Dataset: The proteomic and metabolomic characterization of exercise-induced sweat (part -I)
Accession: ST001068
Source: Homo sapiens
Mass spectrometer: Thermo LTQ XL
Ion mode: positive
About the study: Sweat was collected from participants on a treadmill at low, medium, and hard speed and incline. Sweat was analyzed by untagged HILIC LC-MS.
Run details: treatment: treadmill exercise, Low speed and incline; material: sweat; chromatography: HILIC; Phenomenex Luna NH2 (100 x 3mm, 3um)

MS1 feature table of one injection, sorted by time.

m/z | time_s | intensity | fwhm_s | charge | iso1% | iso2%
60.080 | 375 | 8.6e4 | 2 | - | - | -
73.076 | 377 | 1.1e5 | 2 | - | - | -
198.038 | 386 | 1.2e5 | 2 | - | - | -
164.084 | 391 | 1.1e5 | 1 | - | - | -
86.096 | 393 | 1.2e5 | 2 | - | - | -
90.055 | 393 | 8.9e4 | 1 | - | - | -
90.055 | 402 | 1.1e5 | 1 | - | - | -
73.076 | 403 | 1.2e5 | 2 | - | - | -
165.087 | 410 | 1.0e5 | 2 | - | - | -
72.081 | 421 | 1.2e5 | 1 | - | - | -
139.119 | 423 | 1.3e5 | 3 | - | - | -
124.087 | 433 | 1.2e5 | 1 | - | - | -
139.119 | 433 | 1.2e5 | 1 | - | - | -
73.076 | 443 | 1.1e5 | 2 | - | - | -
72.080 | 444 | 1.2e5 | 1 | - | - | -
70.065 | 448 | 1.1e5 | 2 | - | - | -
90.055 | 448 | 1.3e5 | 3 | - | - | -
124.086 | 448 | 1.2e5 | 4 | - | - | -
72.080 | 449 | 1.2e5 | 3 | - | - | -
60.080 | 451 | 1.0e5 | 1 | - | - | -
124.087 | 457 | 1.3e5 | 2 | - | - | -
124.087 | 467 | 1.2e5 | 1 | - | - | -
73.076 | 468 | 9.6e4 | 1 | - | - | -
86.096 | 472 | 1.1e5 | 1 | - | - | -
124.087 | 475 | 1.1e5 | 2 | - | - | -
86.096 | 478 | 1.2e5 | 2 | - | - | -
139.118 | 484 | 1.0e5 | 2 | - | - | -
139.119 | 500 | 1.2e5 | 2 | - | - | -
151.036 | 510 | 1.1e5 | 1 | - | - | -
83.060 | 537 | 1.3e5 | 2 | - | - | -
72.080 | 552 | 1.1e5 | 1 | - | - | -
90.091 | 572 | 1.3e5 | 2 | - | - | -
90.091 | 600 | 1.2e5 | 2 | - | - | -
102.127 | 603 | 1.2e5 | 2 | - | - | -
76.039 | 632 | 1.2e5 | 2 | - | - | -
120.065 | 648 | 1.3e5 | 1 | - | - | -
73.076 | 657 | 1.1e5 | 1 | - | - | -
166.087 | 752 | 1.2e5 | 2 | - | - | -
87.092 | 756 | 1.3e5 | 2 | - | - | -
75.100 | 759 | 1.2e5 | 2 | - | - | -
79.989 | 768 | 1.2e5 | 1 | - | - | -
72.081 | 775 | 1.1e5 | 2 | - | - | -
102.127 | 776 | 1.2e5 | 1 | - | - | -
102.128 | 782 | 1.3e5 | 2 | - | - | -
102.127 | 801 | 1.2e5 | 2 | - | - | -
186.847 | 804 | 1.3e5 | 2 | - | - | -
102.127 | 805 | 1.1e5 | 1 | - | - | -
122.084 | 808 | 1.1e5 | 2 | - | - | -
79.989 | 810 | 1.0e5 | 1 | - | - | -
87.091 | 811 | 1.2e5 | 3 | - | - | -
72.080 | 817 | 1.0e5 | 5 | - | - | -
90.092 | 819 | 9.8e4 | 1 | - | - | -
87.092 | 820 | 1.2e5 | 1 | - | - | -
72.080 | 822 | 9.0e4 | 2 | - | - | -
72.080 | 824 | 9.5e4 | 1 | - | - | -
139.119 | 831 | 1.1e5 | 2 | - | - | -
70.065 | 833 | 9.8e4 | 4 | - | - | -
87.091 | 833 | 1.1e5 | 3 | - | - | -
73.076 | 835 | 1.1e5 | 1 | - | - | -
70.065 | 836 | 1.2e5 | 2 | - | - | -
72.080 | 838 | 9.3e4 | 1 | - | - | -
105.042 | 845 | 9.0e4 | 1 | - | - | -
83.060 | 854 | 1.2e5 | 7 | - | - | -
105.042 | 855 | 9.5e4 | 3 | - | - | -
70.065 | 857 | 1.3e5 | 2 | - | - | -
70.065 | 865 | 1.3e5 | 4 | - | - | -
75.100 | 866 | 1.2e5 | 5 | - | - | -
195.123 | 868 | 1.2e5 | 4 | - | - | -
72.080 | 868 | 9.9e4 | 1 | - | - | -
73.076 | 870 | 1.2e5 | 3 | - | - | -
73.076 | 872 | 9.1e4 | 1 | - | - | -
75.100 | 872 | 1.2e5 | 3 | - | - | -
195.123 | 873 | 1.3e5 | 12 | - | - | -
70.065 | 873 | 1.2e5 | 4 | - | - | -
75.100 | 875 | 9.2e4 | 1 | - | - | -
139.119 | 882 | 8.6e4 | 1 | - | - | -
75.099 | 882 | 1.2e5 | 1 | - | - | -
195.122 | 884 | 1.1e5 | 4 | - | - | -
75.100 | 888 | 1.2e5 | 4 | - | - | -
186.882 | 893 | 1.2e5 | 1 | - | - | -
83.060 | 895 | 1.2e5 | 2 | - | - | -
70.065 | 896 | 1.1e5 | 4 | - | - | -
75.100 | 897 | 7.9e4 | 1 | - | - | -
75.100 | 899 | 1.1e5 | 1 | - | - | -
73.076 | 899 | 9.2e4 | 2 | - | - | -
139.119 | 900 | 8.2e4 | 1 | - | - | -
75.100 | 901 | 9.8e4 | 1 | - | - | -
70.065 | 902 | 9.4e4 | 1 | - | - | -
73.076 | 902 | 1.0e5 | 3 | - | - | -
75.100 | 905 | 8.3e4 | 1 | - | - | -
70.065 | 907 | 1.0e5 | 4 | - | - | -
186.884 | 908 | 1.3e5 | 2 | - | - | -
86.096 | 908 | 1.2e5 | 2 | - | - | -
75.099 | 912 | 9.3e4 | 1 | - | - | -
195.123 | 913 | 1.2e5 | 6 | - | - | -
139.118 | 924 | 8.9e4 | 2 | - | - | -
75.100 | 925 | 8.5e4 | 2 | - | - | -
195.122 | 925 | 1.2e5 | 1 | - | - | -
70.065 | 925 | 1.2e5 | 4 | - | - | -
83.060 | 927 | 1.0e5 | 3 | - | - | -
73.076 | 933 | 8.7e4 | 2 | - | - | -
217.104 | 936 | 1.1e5 | 1 | - | - | -
83.060 | 938 | 1.2e5 | 2 | - | - | -
217.104 | 939 | 1.2e5 | 1 | - | - | -
70.065 | 941 | 1.2e5 | 1 | - | - | -
195.122 | 941 | 1.2e5 | 5 | - | - | -
186.868 | 942 | 1.2e5 | 1 | - | - | -
74.060 | 950 | 1.2e5 | 2 | - | - | -
139.118 | 951 | 1.0e5 | 3 | - | - | -
70.065 | 954 | 1.2e5 | 5 | - | - | -
75.100 | 956 | 9.9e4 | 1 | - | - | -
139.119 | 957 | 1.1e5 | 2 | - | - | -
195.123 | 958 | 1.2e5 | 2 | - | - | -
217.104 | 958 | 8.5e4 | 1 | - | - | -
74.060 | 959 | 1.2e5 | 2 | - | - | -
70.065 | 961 | 7.9e4 | 1 | - | - | -
195.122 | 963 | 1.1e5 | 2 | - | - | -
186.873 | 966 | 1.1e5 | 1 | - | - | -
83.060 | 968 | 1.1e5 | 2 | - | - | -
186.874 | 972 | 1.2e5 | 1 | - | - | -
70.065 | 976 | 1.1e5 | 2 | - | - | -
73.076 | 982 | 1.0e5 | 1 | - | - | -
139.118 | 985 | 9.8e4 | 2 | - | - | -
195.123 | 986 | 1.1e5 | 1 | - | - | -
83.060 | 989 | 1.1e5 | 5 | - | - | -
70.064 | 992 | 8.2e4 | 2 | - | - | -
83.060 | 993 | 1.1e5 | 2 | - | - | -
74.060 | 996 | 1.2e5 | 1 | - | - | -
86.096 | 999 | 1.2e5 | 12 | - | - | -
74.060 | 1000 | 1.1e5 | 4 | - | - | -
139.118 | 1000 | 8.4e4 | 2 | - | - | -
73.076 | 1002 | 1.2e5 | 2 | - | - | -
87.091 | 1002 | 8.9e4 | 3 | - | - | -
195.122 | 1004 | 1.2e5 | 2 | - | - | -
139.118 | 1006 | 1.1e5 | 4 | - | - | -
83.060 | 1007 | 1.2e5 | 3 | - | - | -
74.060 | 1009 | 1.2e5 | 3 | - | - | -
70.065 | 1010 | 8.1e4 | 1 | - | - | -
73.076 | 1011 | 8.8e4 | 1 | - | - | -
74.060 | 1013 | 1.1e5 | 6 | - | - | -
83.060 | 1015 | 9.2e4 | 1 | - | - | -
73.076 | 1017 | 8.7e4 | 2 | - | - | -
139.119 | 1017 | 9.4e4 | 2 | - | - | -
87.092 | 1018 | 1.0e5 | 2 | - | - | -
74.060 | 1020 | 1.1e5 | 4 | - | - | -
124.087 | 1020 | 1.2e5 | 7 | - | - | -
195.122 | 1022 | 1.1e5 | 1 | - | - | -
87.092 | 1025 | 8.8e4 | 3 | - | - | -
74.060 | 1026 | 1.2e5 | 7 | - | - | -
186.883 | 1027 | 1.0e5 | 2 | - | - | -
86.096 | 1033 | 1.2e5 | 4 | - | - | -
74.060 | 1034 | 1.3e5 | 4 | - | - | -
74.060 | 1040 | 1.2e5 | 6 | - | - | -
70.065 | 1041 | 7.9e4 | 2 | - | - | -
87.091 | 1041 | 8.6e4 | 1 | - | - | -
72.080 | 1044 | 9.7e4 | 3 | - | - | -
87.091 | 1044 | 1.0e5 | 2 | - | - | -
70.065 | 1052 | 9.8e4 | 1 | - | - | -
74.060 | 1055 | 1.2e5 | 3 | - | - | -
87.091 | 1063 | 1.1e5 | 4 | - | - | -
87.091 | 1068 | 7.4e4 | 1 | - | - | -
74.060 | 1069 | 1.3e5 | 3 | - | - | -
87.091 | 1072 | 9.9e4 | 2 | - | - | -
73.075 | 1074 | 8.5e4 | 1 | - | - | -
90.055 | 1075 | 1.2e5 | 3 | - | - | -
74.060 | 1075 | 1.2e5 | 4 | - | - | -
87.091 | 1077 | 1.3e5 | 4 | - | - | -
186.868 | 1077 | 1.2e5 | 1 | - | - | -
83.060 | 1081 | 8.6e4 | 3 | - | - | -
87.092 | 1081 | 9.7e4 | 1 | - | - | -
87.092 | 1085 | 1.1e5 | 4 | - | - | -
83.060 | 1086 | 1.0e5 | 3 | - | - | -
90.055 | 1088 | 1.2e5 | 3 | - | - | -
86.096 | 1092 | 1.2e5 | 1 | - | - | -
73.076 | 1093 | 1.0e5 | 1 | - | - | -
83.060 | 1093 | 9.5e4 | 4 | - | - | -
186.896 | 1093 | 1.3e5 | 2 | - | - | -
186.871 | 1094 | 1.3e5 | 1 | - | - | -
86.096 | 1101 | 1.1e5 | 9 | - | - | -
72.081 | 1101 | 9.5e4 | 1 | - | - | -
70.065 | 1102 | 9.7e4 | 3 | - | - | -
86.096 | 1105 | 1.0e5 | 3 | - | - | -
124.087 | 1105 | 1.2e5 | 3 | - | - | -
73.076 | 1106 | 8.6e4 | 2 | - | - | -
86.096 | 1107 | 9.9e4 | 2 | - | - | -
73.076 | 1109 | 1.0e5 | 2 | - | - | -
186.868 | 1111 | 1.2e5 | 1 | - | - | -
86.096 | 1112 | 1.1e5 | 1 | - | - | -
74.060 | 1114 | 1.2e5 | 2 | - | - | -
86.096 | 1115 | 1.0e5 | 2 | - | - | -
73.076 | 1119 | 1.1e5 | 1 | - | - | -
72.081 | 1121 | 1.1e5 | 1 | - | - | -
72.081 | 1124 | 8.7e4 | 1 | - | - | -
75.100 | 1124 | 9.4e4 | 2 | - | - | -
72.081 | 1127 | 9.4e4 | 1 | - | - | -
87.091 | 1130 | 1.1e5 | 7 | - | - | -
74.060 | 1130 | 1.3e5 | 4 | - | - | -
83.060 | 1131 | 9.2e4 | 2 | - | - | -
90.055 | 1134 | 1.2e5 | 2 | - | - | -
83.060 | 1135 | 9.0e4 | 1 | - | - | -
70.065 | 1135 | 7.5e4 | 2 | - | - | -
87.091 | 1135 | 1.1e5 | 4 | - | - | -
139.119 | 1136 | 1.0e5 | 5 | - | - | -
72.080 | 1136 | 6.8e4 | 1 | - | - | -
90.055 | 1137 | 1.3e5 | 5 | - | - | -
86.096 | 1144 | 1.2e5 | 1 | - | - | -
74.060 | 1145 | 1.2e5 | 13 | - | - | -
86.096 | 1156 | 1.2e5 | 8 | - | - | -
83.060 | 1158 | 1.0e5 | 2 | - | - | -
186.858 | 1158 | 1.1e5 | 2 | - | - | -
74.060 | 1158 | 1.1e5 | 5 | - | - | -
86.096 | 1159 | 1.2e5 | 9 | - | - | -
124.087 | 1162 | 1.2e5 | 1 | - | - | -
87.091 | 1162 | 1.0e5 | 2 | - | - | -
72.080 | 1163 | 8.7e4 | 3 | - | - | -
139.118 | 1163 | 8.6e4 | 1 | - | - | -
74.060 | 1165 | 1.2e5 | 4 | - | - | -
87.092 | 1165 | 1.3e5 | 2 | - | - | -
195.123 | 1166 | 1.2e5 | 1 | - | - | -
75.100 | 1167 | 9.8e4 | 3 | - | - | -
86.096 | 1170 | 1.0e5 | 3 | - | - | -
90.054 | 1171 | 1.2e5 | 1 | - | - | -
83.060 | 1172 | 9.5e4 | 1 | - | - | -
86.096 | 1174 | 9.6e4 | 2 | - | - | -
87.091 | 1178 | 1.2e5 | 2 | - | - | -
86.096 | 1179 | 1.2e5 | 4 | - | - | -
124.086 | 1181 | 1.2e5 | 3 | - | - | -
87.092 | 1181 | 1.1e5 | 1 | - | - | -
73.076 | 1181 | 9.3e4 | 2 | - | - | -
90.055 | 1182 | 1.1e5 | 3 | - | - | -
87.091 | 1183 | 1.1e5 | 4 | - | - | -
86.096 | 1185 | 1.2e5 | 1 | - | - | -
124.086 | 1188 | 1.2e5 | 1 | - | - | -
90.055 | 1188 | 1.2e5 | 5 | - | - | -
87.091 | 1188 | 9.1e4 | 2 | - | - | -
124.086 | 1191 | 1.2e5 | 4 | - | - | -
90.055 | 1198 | 1.2e5 | 2 | - | - | -
72.081 | 1199 | 7.6e4 | 1 | - | - | -
70.065 | 1200 | 7.8e4 | 1 | - | - | -
124.087 | 1204 | 1.2e5 | 3 | - | - | -
86.096 | 1204 | 1.1e5 | 1 | - | - | -
195.123 | 1206 | 9.1e4 | 2 | - | - | -
86.096 | 1206 | 1.1e5 | 1 | - | - | -
139.119 | 1210 | 1.2e5 | 2 | - | - | -
74.060 | 1211 | 1.1e5 | 2 | - | - | -
73.075 | 1212 | 8.5e4 | 1 | - | - | -
124.087 | 1213 | 1.2e5 | 3 | - | - | -
90.055 | 1214 | 1.2e5 | 5 | - | - | -
86.096 | 1214 | 1.2e5 | 2 | - | - | -
87.091 | 1218 | 1.2e5 | 7 | - | - | -
139.119 | 1219 | 8.3e4 | 1 | - | - | -
195.122 | 1221 | 9.0e4 | 2 | - | - | -
72.081 | 1222 | 9.1e4 | 4 | - | - | -
87.091 | 1223 | 1.1e5 | 2 | - | - | -
124.087 | 1224 | 1.3e5 | 10 | - | - | -
90.055 | 1225 | 1.0e5 | 2 | - | - | -
86.096 | 1230 | 1.1e5 | 4 | - | - | -
83.060 | 1231 | 1.0e5 | 1 | - | - | -
195.121 | 1233 | 7.8e4 | 1 | - | - | -
124.087 | 1235 | 1.2e5 | 10 | - | - | -
72.081 | 1235 | 8.3e4 | 2 | - | - | -
73.076 | 1236 | 8.7e4 | 1 | - | - | -
86.096 | 1236 | 1.2e5 | 7 | - | - | -
124.087 | 1240 | 1.3e5 | 6 | - | - | -
86.096 | 1242 | 1.0e5 | 2 | - | - | -
124.086 | 1248 | 1.3e5 | 5 | - | - | -
73.076 | 1249 | 8.0e4 | 2 | - | - | -
90.055 | 1251 | 1.0e5 | 3 | - | - | -
86.096 | 1253 | 1.2e5 | 5 | - | - | -
90.055 | 1253 | 9.6e4 | 1 | - | - | -
195.123 | 1254 | 1.1e5 | 3 | - | - | -
124.087 | 1255 | 1.1e5 | 3 | - | - | -
186.874 | 1257 | 1.2e5 | 2 | - | - | -
72.080 | 1259 | 1.1e5 | 2 | - | - | -
124.087 | 1259 | 1.2e5 | 8 | - | - | -
86.096 | 1259 | 1.2e5 | 3 | - | - | -
90.055 | 1260 | 1.2e5 | 3 | - | - | -
86.096 | 1266 | 1.2e5 | 4 | - | - | -
87.091 | 1267 | 1.1e5 | 1 | - | - | -
124.087 | 1269 | 1.1e5 | 3 | - | - | -
124.087 | 1271 | 1.0e5 | 1 | - | - | -
87.091 | 1272 | 1.2e5 | 3 | - | - | -
73.076 | 1272 | 9.2e4 | 1 | - | - | -
195.121 | 1274 | 1.1e5 | 3 | - | - | -
124.087 | 1276 | 1.2e5 | 3 | - | - | -
87.091 | 1277 | 1.1e5 | 1 | - | - | -
83.060 | 1278 | 9.8e4 | 1 | - | - | -
186.862 | 1280 | 1.1e5 | 1 | - | - | -
90.055 | 1281 | 9.8e4 | 1 | - | - | -
83.060 | 1283 | 8.8e4 | 1 | - | - | -
72.080 | 1285 | 9.9e4 | 2 | - | - | -
87.092 | 1287 | 1.1e5 | 4 | - | - | -
195.122 | 1287 | 9.2e4 | 2 | - | - | -
